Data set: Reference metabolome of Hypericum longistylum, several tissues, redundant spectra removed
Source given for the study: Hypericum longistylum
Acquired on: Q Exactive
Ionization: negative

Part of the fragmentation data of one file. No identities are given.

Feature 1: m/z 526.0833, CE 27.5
[61.9883] 9
[151.0039] 9
[243.0299] 6
[255.0296] 19
[271.0246] 41
[272.0280] 4
[300.0275] 87
[301.0344] 40
[463.0880] 100
[464.0912] 15

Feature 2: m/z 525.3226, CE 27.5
[151.0401] 10
[219.0663] 15
[221.0821] 47
[222.0889] 12
[233.0819] 58
[235.0977] 20
[248.1052] 19
[317.1759] 46
[443.2784] 6
[525.3196] 100

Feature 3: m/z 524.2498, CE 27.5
[61.9883] 100

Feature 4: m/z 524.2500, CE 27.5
[61.9883] 100
[69.4635] 3

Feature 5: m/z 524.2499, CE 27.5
[61.9883] 100

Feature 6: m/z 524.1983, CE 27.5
[61.9883] 100

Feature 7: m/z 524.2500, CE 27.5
[61.9883] 100

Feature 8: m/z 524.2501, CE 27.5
[61.9883] 100

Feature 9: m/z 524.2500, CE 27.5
[61.9883] 100

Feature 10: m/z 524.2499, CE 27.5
[61.9883] 100

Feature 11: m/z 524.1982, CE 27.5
[61.9883] 100

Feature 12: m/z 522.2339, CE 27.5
[61.9883] 100

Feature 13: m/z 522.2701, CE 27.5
[61.9883] 100

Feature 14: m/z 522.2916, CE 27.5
[61.9883] 100

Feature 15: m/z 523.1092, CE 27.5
[59.0138] 6
[60.9931] 14
[61.9883] 14
[71.0138] 3
[88.9882] 100
[101.0245] 3
[209.1185] 3
[463.2169] 4
[492.1772] 4

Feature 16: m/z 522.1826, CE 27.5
[61.9883] 100

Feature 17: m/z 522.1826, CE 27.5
[61.9883] 100

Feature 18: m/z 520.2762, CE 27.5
[61.9883] 100

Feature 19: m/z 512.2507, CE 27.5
[61.9883] 100
[111.0453] 6
[417.2287] 21
[418.2333] 3
[449.2543] 33
[450.2572] 5

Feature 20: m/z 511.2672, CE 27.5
[59.0138] 4
[151.0403] 3
[207.0672] 5
[221.0821] 64
[222.0891] 18
[233.0821] 3
[235.0978] 4
[429.2647] 100
[430.2678] 19

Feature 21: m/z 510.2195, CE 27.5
[61.9883] 100
[80.9653] 3
[271.0248] 4
[300.0277] 8
[301.0351] 7
[447.0922] 11

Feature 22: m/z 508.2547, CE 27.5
[61.9883] 100

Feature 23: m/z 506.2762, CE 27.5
[61.9883] 100

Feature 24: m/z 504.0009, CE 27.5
[59.0138] 30
[61.9883] 100
[174.9927] 7
[204.0002] 6
[217.0031] 26
[218.0065] 8
[219.9776] 57
[360.0169] 8
[361.0134] 11
[361.9866] 29

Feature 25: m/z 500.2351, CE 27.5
[59.0139] 3
[61.9883] 100

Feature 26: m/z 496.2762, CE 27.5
[61.9883] 100

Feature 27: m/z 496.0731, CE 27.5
[61.9883] 35
[151.0039] 6
[243.0303] 8
[255.0298] 20
[271.0247] 47
[272.0287] 5
[300.0276] 100
[301.0338] 28
[433.0776] 98
[434.0812] 15

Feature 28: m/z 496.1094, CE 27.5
[61.9883] 100
[151.0040] 4
[152.0117] 11
[178.9988] 15
[259.0613] 3
[269.0453] 9
[433.1142] 23
[434.1170] 4

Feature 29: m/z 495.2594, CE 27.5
[83.0140] 43
[85.0660] 27
[87.0453] 89
[97.0295] 27
[111.0453] 68
[155.0718] 37
[209.1183] 27
[223.1343] 31
[253.1083] 100
[339.1812] 35

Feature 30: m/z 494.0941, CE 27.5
[61.9883] 100
[227.0352] 5
[255.0299] 8
[284.0327] 9
[285.0403] 9
[431.0986] 19
[432.1014] 3
